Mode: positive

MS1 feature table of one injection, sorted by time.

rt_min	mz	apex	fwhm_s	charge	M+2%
7.97	111.983	3.3e1	17	-	-
7.97	139.988	2.2e1	6	-	-
7.97	111.515	9.5e0	4	-	-
7.97	697.243	7.1e0	6	-	-
7.97	110.522	5.6e0	5	-	-
7.97	109.986	3.1e0	6	-	-
7.99	112.016	5.1e1	3	-	-
7.99	143.964	1.7e1	7	-	-
8.00	110.015	2.8e1	4	-	-
8.00	258.892	1.8e1	4	-	-
8.01	102.095	8.1e0	7	-	-
8.02	113.019	1.5e1	6	-	-
8.03	154.998	3.3e1	5	-	-
8.03	115.967	2.5e1	3	-	-
8.04	186.962	7.7e1	6	-	-
8.04	156.966	1.3e1	4	-	-
8.04	137.982	7.1e0	3	-	-
8.05	112.958	1.9e1	9	-	-
8.05	165.987	1.1e1	4	-	-
8.07	140.997	1.6e1	5	-	-
8.08	184.990	2.1e1	6	-	-
8.08	139.026	1.1e1	5	-	-
8.08	654.186	5.1e0	4	-	-
8.10	159.962	1.8e1	7	-	-
8.10	112.979	9.5e0	5	-	-
8.11	141.964	8.0e1	16	-	-
8.11	299.271	4.1e0	4	-	-
8.12	156.983	1.2e1	5	-	-
8.13	112.516	9.1e0	3	-	-
8.13	113.017	1.3e1	4	-	-
8.15	241.887	3.1e1	4	-	-
8.16	141.010	8.1e0	4	-	-
8.17	184.988	2.4e1	10	-	-
8.17	159.966	2.1e1	11	-	-
8.17	125.970	9.9e0	3	-	-
8.17	137.981	8.6e0	6	-	-
8.19	156.970	1.5e1	7	-	-
8.19	128.954	8.3e1	22	-	-
8.19	112.962	1.7e1	3	-	-
8.20	130.971	8.3e1	28	-	-
8.20	112.013	5.2e1	4	-	-
8.20	111.983	3.6e1	6	-	-
8.20	139.989	2.7e1	4	-	-
8.20	115.961	2.0e1	6	-	-
8.21	140.981	1.8e1	4	-	-
8.21	147.973	7.1e0	5	-	-
8.22	111.517	1.5e1	5	-	-
8.23	111.521	2.0e1	9	-	-
8.23	165.984	9.1e0	5	-	-
8.24	110.023	3.5e1	5	-	-
8.24	112.959	1.7e1	6	-	-
8.24	117.921	6.1e0	3	-	-
8.25	115.965	2.7e1	4	-	-
8.26	100.509	2.6e1	4	-	-
8.26	142.997	4.6e0	5	-	-
8.29	110.020	3.3e1	7	-	-
8.29	111.981	2.8e1	4	-	-
8.30	141.965	8.6e1	6	-	-
8.30	143.965	2.7e1	7	-	-
8.30	145.942	1.9e1	6	-	-
8.30	125.982	5.1e0	4	-	-
8.30	275.880	7.1e0	5	-	-
8.31	128.957	8.2e1	9	-	-
8.31	112.018	6.3e1	11	-	-
8.31	100.512	2.3e1	4	-	-
8.32	250.187	1.5e1	3	-	-
8.34	131.971	6.1e0	9	-	-
8.35	303.868	9.1e0	4	-	-
8.35	1460.913	3.0e0	5	-	-
8.35	130.971	8.2e1	8	-	-
8.35	186.963	6.4e1	2	-	-
8.35	139.991	3.1e1	5	-	-
8.36	100.013	9.1e0	3	-	-
8.36	124.961	7.1e0	6	-	-
8.37	117.933	1.1e1	5	-	-
8.37	126.958	9.1e0	6	-	-
8.37	201.008	8.1e0	5	-	-
8.38	113.966	8.8e1	51	-	-
8.38	284.902	3.0e0	3	-	-
8.39	156.973	1.4e1	3	-	-
8.40	145.945	1.8e1	4	-	-
8.40	112.521	1.5e1	3	-	-
8.40	139.041	5.1e0	6	-	-
8.41	313.269	1.3e1	5	-	-
8.41	101.069	5.1e0	4	-	-
8.41	110.020	3.9e1	6	-	-
8.41	138.975	3.2e0	3	-	-
8.45	115.972	2.2e1	4	-	-
8.45	112.515	1.3e1	5	-	-
8.46	145.936	2.0e1	4	-	-
8.46	144.988	8.8e0	8	-	-
8.46	153.990	8.5e0	5	-	-
8.46	100.510	3.0e1	9	-	-
8.46	113.018	1.5e1	3	-	-
8.47	130.972	8.0e1	5	-	-
8.47	156.969	1.8e1	4	-	-
8.47	140.987	1.2e1	6	-	-
8.47	176.974	1.0e1	8	-	-
8.48	159.973	2.0e1	9	-	-
8.48	149.963	1.0e1	5	-	-
8.49	110.018	3.8e1	14	-	-
8.50	111.984	3.3e1	4	-	-
8.52	600.339	9.1e0	5	-	-
8.52	186.962	7.3e1	15	-	-
8.52	413.287	3.0e0	4	-	-
8.53	114.970	1.8e1	4	-	-
8.55	130.969	8.4e1	13	-	-
8.55	275.874	7.4e0	3	-	-
8.56	100.507	2.3e1	8	-	-
8.58	111.520	1.9e1	5	-	-
8.58	105.072	6.1e0	4	-	-
8.60	241.888	2.7e1	5	-	-
8.61	145.941	2.1e1	5	-	-
8.61	101.072	9.1e0	10	-	-
8.61	157.996	6.1e0	4	-	-
8.62	114.967	1.2e1	7	-	-
8.62	129.959	9.1e0	5	-	-
8.62	149.041	7.8e0	6	-	-
8.63	111.983	2.7e1	7	-	-
8.63	147.957	9.5e0	5	-	-
8.63	1464.462	6.1e0	6	-	-
8.64	102.020	6.1e0	3	-	-
8.66	130.971	8.5e1	18	-	-
8.67	265.108	5.2e1	4	-	-
8.67	182.988	2.6e1	7	-	-
8.67	137.998	3.4e0	5	-	-
8.68	112.522	1.2e1	6	-	-
8.70	288.292	1.7e1	5	-	-
8.70	112.964	1.6e1	5	-	-
8.71	102.091	5.1e0	3	-	-
8.72	141.965	8.3e1	7	-	-
8.72	186.963	7.4e1	8	-	-
8.72	140.992	1.0e1	4	-	-
8.72	127.968	5.1e0	2	-	-
8.74	172.973	8.1e0	4	-	-
8.74	111.979	2.8e1	5	-	-
8.74	113.015	1.1e1	5	-	-
8.76	159.967	1.4e1	2	-	-
8.76	174.962	8.6e0	4	-	-
8.77	114.973	1.5e1	5	-	-
8.77	154.982	1.4e1	4	-	-
8.78	141.966	9.0e1	3	-	-
8.78	112.514	1.1e1	6	-	-
8.78	158.024	6.1e0	8	-	-
8.79	139.982	2.8e1	4	-	-
8.79	110.020	3.7e1	7	-	-
8.80	128.955	8.5e1	67	-	-
8.80	110.017	3.9e1	4	-	-
8.80	142.992	9.2e0	6	-	-
8.81	100.510	3.0e1	12	-	-
8.81	102.026	9.1e0	2	-	-
8.82	113.966	8.9e1	14	-	-
8.83	159.969	1.6e1	4	-	-
8.83	288.318	1.3e1	5	-	-
8.85	113.969	7.5e1	3	-	-
8.85	100.014	7.1e0	4	-	-
8.87	125.974	8.1e0	3	-	-
8.87	276.194	8.1e0	4	-	-
8.89	182.983	2.3e1	4	-	-
8.89	113.024	9.1e0	3	-	-
8.90	126.961	9.0e0	3	-	-
8.90	158.018	6.1e0	5	-	-
8.90	111.521	2.3e1	9	-	-
8.90	149.959	8.5e0	7	-	-
8.91	139.994	3.5e1	3	-	-
8.91	115.966	2.6e1	17	-	-
8.91	153.986	1.4e1	8	-	-
8.92	243.889	9.1e0	3	-	-
8.93	241.891	3.4e1	6	-	-
8.93	112.957	1.4e1	6	-	-
8.94	137.986	8.7e0	4	-	-
8.96	101.010	5.0e0	5	-	-
8.96	111.983	2.9e1	11	-	-
8.97	112.017	7.4e1	15	-	-
8.97	258.903	1.6e1	3	-	-
8.98	130.971	8.7e1	5	-	-
8.99	112.972	1.4e1	5	-	-
8.99	100.012	9.1e0	4	-	-
8.99	282.946	5.1e0	4	-	-
9.00	184.986	2.7e1	4	-	-
9.00	100.958	4.1e0	5	-	-
9.01	114.075	7.1e0	5	-	-
9.01	114.016	5.1e0	4	-	-
9.02	100.507	3.0e1	4	-	-
9.02	131.934	3.0e0	5	-	-
9.06	102.084	4.9e0	6	-	-
9.07	389.196	1.0e2	3	-	-
9.07	487.105	5.4e1	3	-	-
9.07	147.066	3.3e1	6	-	-
9.07	827.274	5.6e1	4	-	-
9.07	321.052	2.9e1	4	-	-
9.07	426.138	2.0e1	4	-	-
9.07	119.054	1.9e1	4	-	-
9.08	826.268	5.6e1	5	-	-
9.08	406.228	3.2e1	5	-	-
9.08	122.075	1.4e1	5	-	-
9.08	415.134	1.2e1	3	-	-
9.08	102.103	7.7e0	4	-	-
9.09	486.100	1.1e2	8	-	-
9.09	791.384	9.8e1	6	-	-
9.09	369.177	8.0e1	6	-	-
9.09	143.969	2.0e1	3	-	-
9.09	829.263	2.0e1	4	-	-
9.10	106.074	2.9e1	5	-	-
9.10	163.074	9.1e0	4	-	-
9.11	474.243	2.7e1	10	-	-
9.11	101.038	4.1e0	3	-	-
9.12	169.982	2.6e1	6	-	-
9.12	295.070	1.3e1	4	-	-
9.12	111.527	1.2e1	4	-	-
9.12	109.028	7.1e0	3	-	-
9.12	176.990	6.1e0	5	-	-
9.12	129.048	8.9e0	5	-	-
9.13	100.511	2.6e1	4	-	-
9.13	153.016	6.1e0	4	-	-
9.14	100.506	2.6e1	8	-	-
9.14	111.519	1.8e1	7	-	-
9.14	140.968	9.1e0	6	-	-
9.15	263.080	1.0e1	4	-	-
9.17	267.130	8.6e1	4	-	-
9.17	796.339	4.9e1	3	-	-
9.17	144.992	4.9e0	4	-	-
9.18	106.075	1.9e1	3	-	-
9.18	427.118	8.1e0	5	-	-
9.18	126.989	8.1e0	3	-	-
9.18	389.182	6.2e1	4	-	-
9.18	157.047	5.1e0	4	-	-
9.19	419.229	7.6e1	3	-	-
9.21	172.990	8.4e0	4	-	-
9.21	144.983	8.1e0	9	-	-
9.22	156.979	2.3e1	3	-	-
9.23	113.967	8.2e1	29	-	-
9.23	114.969	1.6e1	5	-	-
9.23	408.775	6.1e0	4	-	-
9.23	154.993	2.7e1	5	-	-
9.24	153.017	6.1e0	3	-	-
9.26	228.272	2.6e1	6	-	-
9.27	201.007	7.1e0	5	-	-
9.28	101.064	6.4e0	9	-	-
9.28	115.967	2.7e1	4	-	-
9.28	111.978	2.2e1	3	-	-
9.28	182.991	2.2e1	4	-	-
9.28	126.979	7.1e0	5	-	-
9.30	242.891	3.0e0	3	-	-
9.31	112.978	1.0e1	5	-	-
9.32	141.968	8.7e1	4	-	-
9.32	111.522	2.3e1	10	-	-
9.33	112.521	1.0e1	5	-	-
9.33	129.967	5.1e0	4	-	-
9.34	130.970	7.9e1	30	-	-
9.34	112.961	1.6e1	4	-	-
9.34	154.997	2.9e1	3	-	-
9.34	142.978	7.7e0	3	-	-
9.35	102.027	6.1e0	5	-	-
9.36	112.020	6.4e1	7	-	-
9.36	111.983	3.2e1	20	-	-
9.36	100.012	8.1e0	6	-	-
9.37	113.966	8.5e1	7	-	-
9.37	102.097	1.1e1	4	-	-
9.37	199.989	8.1e0	6	-	-
9.39	143.965	3.0e1	9	-	-
9.39	186.966	6.4e1	8	-	-
9.40	145.938	2.1e1	5	-	-
9.40	112.956	1.8e1	3	-	-
9.41	115.965	3.0e1	5	-	-
9.41	140.991	1.3e1	3	-	-
9.42	100.959	4.1e0	4	-	-
9.43	169.978	2.1e1	4	-	-
9.43	258.885	2.0e1	4	-	-
9.44	111.521	2.7e1	15	-	-
9.44	112.517	1.2e1	5	-	-
9.44	100.007	1.1e1	3	-	-
9.45	101.068	1.2e1	4	-	-
9.45	102.092	5.9e0	4	-	-
9.46	117.926	8.1e0	2	-	-
9.47	275.883	7.1e0	5	-	-
9.48	187.978	6.1e0	5	-	-
9.50	143.969	2.9e1	3	-	-
9.51	171.993	1.5e1	6	-	-
9.53	169.983	2.1e1	4	-	-
9.54	113.965	8.3e1	15	-	-
9.54	115.965	3.0e1	8	-	-
9.56	241.894	3.4e1	6	-	-
9.56	243.898	1.2e1	7	-	-
9.56	303.888	1.1e1	5	-	-
9.57	242.907	9.4e0	3	-	-
9.57	129.952	6.3e0	4	-	-
9.58	171.998	2.3e1	3	-	-
9.58	101.964	5.1e0	4	-	-
9.59	100.511	2.4e1	4	-	-
9.59	275.239	8.5e0	5	-	-
9.61	110.019	5.5e1	14	-	-
9.61	145.952	1.4e1	4	-	-
9.61	182.951	6.1e0	5	-	-
9.61	418.247	1.1e1	5	-	-
9.61	153.013	6.1e0	4	-	-
9.62	350.246	5.1e0	4	-	-
9.63	100.013	1.6e1	4	-	-
9.63	157.999	1.2e1	4	-	-
9.64	186.962	5.8e1	6	-	-
9.64	224.001	7.3e0	4	-	-
9.64	201.008	6.1e0	3	-	-
9.66	176.976	1.3e1	4	-	-
9.67	112.519	1.8e1	3	-	-
9.69	114.969	1.3e1	6	-	-
9.70	153.984	8.9e0	4	-	-
9.71	128.954	7.0e1	7	-	-
9.71	186.966	6.5e1	4	-	-
9.72	170.987	3.0e0	5	-	-
9.72	115.966	3.2e1	9	-	-
9.72	101.959	4.1e0	3	-	-
9.73	130.972	7.1e1	4	-	-
9.73	100.012	9.8e0	3	-	-
9.73	139.033	9.1e0	3	-	-
9.74	100.508	3.5e1	6	-	-
9.74	159.966	1.9e1	8	-	-
9.74	243.880	1.0e1	4	-	-
9.76	184.986	2.3e1	3	-	-
9.76	258.887	2.1e1	7	-	-
9.77	125.984	6.1e0	5	-	-
9.78	187.966	6.4e0	5	-	-
9.78	102.033	6.1e0	6	-	-
9.79	111.983	3.7e1	10	-	-
9.79	111.519	2.6e1	7	-	-
9.79	293.213	1.8e1	8	-	-
9.80	130.970	6.1e1	6	-	-
9.81	101.067	1.2e1	5	-	-
9.81	144.989	1.1e1	4	-	-
9.81	142.960	8.1e0	5	-	-
9.83	183.082	6.2e1	3	-	-
9.83	169.981	2.5e1	14	-	-
9.83	243.889	1.1e1	5	-	-
9.83	112.017	9.1e1	24	-	-
9.85	110.019	4.7e1	11	-	-
9.85	145.926	1.1e1	3	-	-
9.87	100.509	4.3e1	9	-	-
9.87	127.972	5.1e0	5	-	-
9.88	128.956	7.2e1	22	-	-
9.88	953.530	5.1e0	5	-	-
9.89	141.965	8.9e1	33	-	-
9.89	112.516	1.4e1	3	-	-
9.89	101.504	5.1e0	4	-	-
9.89	156.994	1.1e1	4	-	-
9.90	100.013	1.4e1	5	-	-
9.91	184.991	3.6e1	8	-	-
9.91	140.991	1.9e1	6	-	-
9.91	110.516	7.1e0	3	-	-
9.94	318.306	3.7e1	4	-	-
9.94	303.883	1.5e1	4	-	-
9.94	199.977	6.1e0	4	-	-
9.95	113.966	8.6e1	84	-	-
9.95	387.199	1.2e1	5	-	-
9.95	102.026	5.1e0	4	-	-
9.95	274.905	3.0e0	3	-	-
9.96	953.306	6.1e0	6	-	-
9.97	139.989	3.6e1	3	-	-
9.98	111.524	3.1e1	7	-	-
9.98	111.980	2.8e1	4	-	-
9.99	130.970	6.3e1	12	-	-
9.99	184.985	2.7e1	3	-	-
10.00	141.967	7.9e1	5	-	-
10.00	143.966	2.6e1	7	-	-
10.00	241.883	2.3e1	5	-	-
10.00	102.091	7.1e0	5	-	-
10.00	360.804	5.9e0	4	-	-
10.00	101.006	5.1e0	3	-	-
10.01	110.525	5.1e0	4	-	-
10.02	438.181	9.1e0	5	-	-
10.02	124.968	7.1e0	4	-	-
10.02	125.979	6.1e0	5	-	-
10.02	110.521	6.1e0	7	-	-
10.03	139.995	3.6e1	6	-	-
10.04	416.214	4.5e1	4	-	-
10.04	167.988	4.1e0	5	-	-
10.05	115.968	3.1e1	17	-	-
10.05	117.931	6.1e0	3	-	-
10.06	185.996	6.4e0	3	-	-
10.06	256.904	5.1e0	5	-	-
10.07	110.018	3.7e1	4	-	-
10.09	154.994	2.6e1	3	-	-
10.09	144.986	1.0e1	6	-	-
10.09	101.068	9.9e0	4	-	-
10.10	141.967	8.6e1	8	-	-
10.10	293.225	9.1e0	3	-	-
10.11	126.959	8.1e0	7	-	-
10.12	155.001	2.7e1	7	-	-
10.12	182.980	2.5e1	8	-	-
10.12	156.982	1.8e1	2	-	-
10.12	494.240	6.1e0	4	-	-
10.13	143.967	3.4e1	4	-	-
10.13	432.273	5.1e0	4	-	-
10.14	202.017	6.1e0	5	-	-
10.15	130.017	4.1e0	4	-	-
10.16	100.008	1.2e1	4	-	-
10.16	111.983	2.6e1	7	-	-
10.16	1033.564	1.4e1	5	-	-
10.16	117.965	9.9e0	3	-	-
10.16	144.979	6.1e0	5	-	-
10.18	111.520	3.1e1	12	-	-
10.18	115.962	2.1e1	6	-	-
